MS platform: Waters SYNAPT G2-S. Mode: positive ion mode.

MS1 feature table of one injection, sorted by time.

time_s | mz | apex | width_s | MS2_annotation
74 | 721.5034 | 5.9e5 | 17 |
74 | 701.4060 | 3.6e5 | 14 |
74 | 663.4502 | 2.5e5 | 14 |
83 | 485.3564 | 6.0e4 | 14 |
83 | 523.3021 | 1.9e4 | 26 |
86 | 385.2721 | 4.5e4 | 14 |
86 | 316.3200 | 2.2e4 | 17 |
95 | 332.3293 | 8.1e4 | 18 |
95 | 282.2781 | 7.2e4 | 35 |
95 | 360.3608 | 1.7e4 | 18 |
95 | 830.5047 | 1.6e4 | 16 |
99 | 284.3301 | 1.8e5 | 16 |
99 | 304.2979 | 4.6e4 | 16 |
99 | 511.0968 | 1.2e4 | 16 |
104 | 844.5199 | 1.4e6 | 14 |
104 | 804.5484 | 7.1e5 | 14 |
104 | 842.5039 | 1.3e5 | 35 |
104 | 792.5513 | 2.1e4 | 30 |
108 | 820.5199 | 6.8e5 | 23 |
108 | 797.5234 | 2.6e5 | 25 |
108 | 778.5326 | 1.2e5 | 14 |
108 | 824.5452 | 7.3e4 | 14 |
108 | 768.5482 | 2.0e4 | 30 |
108 | 808.5131 | 7.0e3 | 34 |
113 | 496.3373 | 4.7e6 | 14 | LPC 16:0, C24H50NO7P [M+H]+
113 | 184.0731 | 4.1e5 | 18 |
113 | 541.2581 | 5.7e4 | 23 |
113 | 409.1815 | 4.0e4 | 56 |
113 | 766.5302 | 3.9e4 | 26 |
113 | 624.5035 | 3.4e4 | 34 |
113 | 599.4992 | 3.4e4 | 14 |
113 | 790.5327 | 2.5e4 | 18 |
113 | 365.1557 | 2.1e4 | 68 |
113 | 385.2719 | 1.9e4 | 14 |
116 | 520.2737 | 1.4e4 | 12 |
116 | 460.2494 | 1.1e4 | 25 |
121 | 634.2526 | 1.0e5 | 42 |
121 | 618.2788 | 9.8e4 | 42 |
121 | 496.2701 | 3.8e4 | 25 |
121 | 478.2600 | 1.7e4 | 25 |
125 | 480.2758 | 1.9e5 | 17 |
125 | 596.2972 | 1.1e5 | 21 |
125 | 246.1805 | 4.7e4 | 85 |
125 | 498.2857 | 3.1e4 | 17 |
125 | 552.2366 | 1.2e4 | 30 |
125 | 355.2616 | 7.9e3 | 17 |
137 | 505.3111 | 7.8e3 | 30 |
137 | 321.1297 | 7.2e3 | 107 |
142 | 796.5203 | 5.2e4 | 59 |
142 | 136.0618 | 4.4e4 | 42 |
142 | 822.5315 | 1.4e4 | 67 |
142 | 136.0396 | 1.0e4 | 30 |
142 | 673.3368 | 7.9e3 | 26 |
155 | 167.0923 | 8.8e3 | 30 |
158 | 844.5202 | 5.9e4 | 59 |
158 | 821.5234 | 1.8e4 | 63 |
163 | 806.5646 | 1.7e5 | 59 | C46H80NO8P [M+H]+
163 | 804.5478 | 2.6e4 | 63 |
163 | 426.3553 | 2.5e4 | 33 |
163 | 448.3398 | 2.1e4 | 37 |
163 | 832.5790 | 2.0e4 | 63 |
163 | 830.5626 | 1.7e4 | 63 |
163 | 810.5932 | 1.3e4 | 68 |
163 | 818.5047 | 1.2e4 | 67 |
167 | 424.3400 | 2.0e4 | 30 |
167 | 400.3398 | 1.7e4 | 30 |
181 | 451.0976 | 1.7e4 | 98 |
181 | 467.0715 | 1.2e4 | 145 |
184 | 462.2650 | 5.6e5 | 30 |
184 | 554.2518 | 2.2e5 | 30 |
184 | 592.2074 | 1.2e5 | 30 |
184 | 576.2334 | 6.6e4 | 86 |
184 | 337.2510 | 5.4e4 | 33 |
184 | 538.2774 | 4.3e4 | 86 |
184 | 319.2406 | 1.5e4 | 30 |
184 | 536.2419 | 1.3e4 | 30 |
184 | 465.2640 | 7.1e3 | 25 |
188 | 137.0459 | 9.3e3 | 30 |
197 | 183.1130 | 1.4e4 | 30 |
206 | 544.3363 | 2.3e5 | 30 | LPC 20:4, C28H50NO7P [M+H]+
206 | 568.3368 | 1.9e5 | 25 | LPC 22:6, C30H50NO7P [M+H]+
206 | 582.2923 | 7.9e4 | 25 |
206 | 546.3499 | 7.4e4 | 26 | C26H54NNaO7P+
206 | 506.3574 | 1.0e4 | 30 |
211 | 524.3682 | 3.3e5 | 26 | LPC 18:0, C26H54NO7P [M+H]+
211 | 522.3521 | 2.3e5 | 30 |
211 | 562.3233 | 1.4e5 | 26 |
211 | 560.3069 | 1.0e5 | 30 |
211 | 136.0618 | 5.6e4 | 26 |
211 | 779.1467 | 9.6e3 | 145 |
211 | 705.1285 | 8.1e3 | 131 |
211 | 442.3503 | 8.0e3 | 35 |
211 | 580.2776 | 7.1e3 | 30 |
211 | 504.3412 | 7.0e3 | 43 |
214 | 520.3369 | 3.8e5 | 30 | LPC 18:2, C26H50NO7P [M+H]+
214 | 558.2927 | 1.5e5 | 30 |
214 | 542.3195 | 5.7e4 | 30 |
214 | 184.0730 | 4.3e4 | 47 |
214 | 104.1073 | 4.1e4 | 38 |
214 | 502.3264 | 1.2e4 | 30 |
